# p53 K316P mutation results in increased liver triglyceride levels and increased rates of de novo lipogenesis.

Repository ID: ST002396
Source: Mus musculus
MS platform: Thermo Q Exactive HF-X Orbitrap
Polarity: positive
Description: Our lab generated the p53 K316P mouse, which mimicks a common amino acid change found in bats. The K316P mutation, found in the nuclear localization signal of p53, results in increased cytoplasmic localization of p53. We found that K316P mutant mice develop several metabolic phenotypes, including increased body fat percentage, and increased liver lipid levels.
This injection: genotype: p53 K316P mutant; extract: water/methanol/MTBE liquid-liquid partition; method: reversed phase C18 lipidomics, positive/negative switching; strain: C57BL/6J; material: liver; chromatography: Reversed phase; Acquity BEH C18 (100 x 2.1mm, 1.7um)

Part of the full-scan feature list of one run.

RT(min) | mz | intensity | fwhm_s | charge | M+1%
16.69 | 1101.9770 | 2.2e6 | 8 | 1 | 70
16.69 | 1181.1165 | 7.8e5 | 6 | - | -
16.69 | 1117.9523 | 7.7e5 | 6 | - | -
16.69 | 1167.0976 | 7.6e5 | 6 | - | -
16.69 | 885.7841 | 6.4e5 | 57 | - | -
16.69 | 649.5193 | 4.8e5 | 8 | - | -
16.72 | 1071.0072 | 2.0e7 | 8 | 1 | 72
16.72 | 825.7718 | 4.8e6 | 11 | 1 | 59
16.72 | 773.7377 | 2.6e6 | 8 | 1 | 50
16.72 | 1075.9626 | 1.6e6 | 7 | - | -
16.72 | 947.7908 | 7.3e5 | 17 | - | -
16.72 | 953.8357 | 6.8e5 | 13 | - | -
16.72 | 589.5197 | 5.9e5 | 73 | - | -
16.72 | 816.7056 | 5.2e5 | 71 | - | -
16.72 | 861.7742 | 5.1e5 | 17 | - | -
16.72 | 780.5533 | 5.0e5 | 59 | - | -
16.72 | 619.5285 | 4.9e5 | 25 | - | -
16.74 | 1123.0381 | 1.7e7 | 8 | 1 | 84
16.74 | 745.7081 | 1.5e6 | 11 | 1 | 61
16.74 | 1127.9927 | 1.2e6 | 8 | 1 | 84
16.74 | 717.6763 | 7.0e5 | 7 | - | -
16.74 | 1106.0119 | 6.7e5 | 6 | - | -
16.74 | 1243.1479 | 5.0e5 | 11 | - | -
16.74 | 269.2672 | 5.0e5 | 32 | - | -
16.74 | 911.8009 | 4.4e5 | 21 | - | -
16.74 | 615.4972 | 4.4e5 | 21 | - | -
16.76 | 1018.9752 | 7.0e6 | 10 | 1 | 70
16.76 | 1173.0541 | 1.6e6 | 11 | 1 | 78
16.76 | 1023.9317 | 7.2e5 | 6 | 1 | 60
16.76 | 806.7233 | 4.6e5 | 15 | - | -
16.79 | 522.4606 | 4.5e5 | 49 | - | -
16.81 | 992.9593 | 3.1e6 | 9 | 1 | 75
16.81 | 1149.0530 | 2.6e6 | 20 | - | -
16.81 | 719.6919 | 1.3e6 | 11 | 1 | 66
16.81 | 747.7209 | 5.1e5 | 7 | - | -
16.83 | 1944.5270 | 6.9e5 | 10 | 1 | 123
16.83 | 1199.0684 | 6.6e5 | 7 | 1 | 86
16.86 | 1329.2360 | 5.6e6 | 7 | 1 | 87
16.86 | 1345.2313 | 1.8e6 | 7 | 1 | 96
16.86 | 1294.1982 | 1.7e6 | 7 | 1 | 111
